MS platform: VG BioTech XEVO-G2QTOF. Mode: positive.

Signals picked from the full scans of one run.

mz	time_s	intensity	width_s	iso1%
255.161	681	1.2e2	8	-
129.110	682	3.0e2	7	-
526.239	682	2.5e2	11	-
565.146	682	1.9e2	17	-
504.297	682	1.9e2	9	-
509.230	682	1.7e2	5	-
354.402	682	1.6e2	14	-
153.129	682	1.2e2	6	-
415.184	682	1.2e2	8	-
143.122	683	4.2e2	8	-
236.146	683	3.1e2	13	-
254.159	683	2.7e2	11	-
184.988	683	1.8e2	9	-
351.186	683	1.4e2	19	-
710.379	683	1.5e2	3	-
112.016	683	1.4e2	14	-
637.268	685	1.4e2	6	-
111.091	685	1.3e2	16	-
70.065	686	2.1e2	16	-
170.098	686	1.4e2	9	-
353.208	686	1.2e2	17	-
171.150	689	4.3e2	7	-
349.174	689	2.5e2	10	-
187.129	689	2.3e2	15	-
231.101	689	2.3e2	8	-
507.215	689	1.8e2	7	-
207.161	689	1.7e2	30	-
149.024	690	5.1e2	6	-
512.308	690	2.7e2	5	64
336.325	690	2.2e2	5	-
985.662	690	1.8e2	5	-
335.191	690	1.7e2	14	-
490.293	691	3.3e2	12	46
158.116	691	2.7e2	12	-
534.307	691	2.2e2	8	-
479.828	691	2.2e2	9	-
167.033	691	2.1e2	5	-
140.107	691	1.7e2	7	-
631.115	691	1.6e2	8	-
565.156	691	1.5e2	8	-
526.227	692	3.2e2	9	-
351.194	692	2.3e2	12	-
279.092	692	2.0e2	7	-
129.061	692	1.2e2	8	-
225.166	692	3.9e2	11	-
941.605	692	3.2e2	6	-
234.965	692	2.8e2	7	-
365.171	692	2.4e2	11	-
722.490	692	2.3e2	10	-
129.107	692	2.3e2	15	-
941.639	692	2.2e2	8	78
144.987	692	2.2e2	8	-
235.180	692	1.9e2	3	-
200.161	692	1.6e2	10	-
409.278	692	1.4e2	3	-
766.512	694	4.5e2	8	-
608.310	694	2.5e2	6	-
700.578	694	1.3e2	6	-
612.514	695	3.0e2	7	-
832.635	695	2.6e2	5	-
761.415	695	2.5e2	8	-
501.836	695	1.9e2	12	-
723.498	695	1.5e2	6	-
788.625	695	1.4e2	11	-
853.391	695	1.4e2	6	-
781.376	697	3.0e2	7	51
480.426	697	2.2e2	7	-
634.426	697	2.0e2	10	-
187.124	697	1.9e2	10	-
240.159	697	1.8e2	8	-
767.528	697	1.4e2	8	-
524.455	697	1.4e2	7	-
459.309	697	1.4e2	7	-
721.411	697	1.2e2	8	-
591.396	698	1.5e2	9	-
760.409	699	4.9e2	7	-
413.302	699	4.2e2	4	-
853.556	699	2.9e2	6	-
568.477	699	2.6e2	7	-
354.413	699	2.2e2	14	-
236.142	700	1.8e2	8	-
337.212	700	1.7e2	7	-
369.201	700	1.4e2	8	-
236.965	700	2.4e2	7	-
142.098	700	1.6e2	8	-
419.319	701	4.6e2	2	-
171.152	701	3.0e2	8	-
381.165	701	2.6e2	8	-
170.094	701	1.9e2	8	-
233.076	701	1.7e2	20	-
100.074	701	1.7e2	15	-
565.149	701	1.5e2	12	-
153.143	701	1.5e2	12	-
365.157	701	1.3e2	9	-
854.584	701	1.2e2	3	-
785.442	702	4.6e2	4	-
130.158	702	4.0e2	15	-
225.167	702	3.7e2	6	-
365.167	702	2.9e2	14	-
231.100	702	1.7e2	7	-
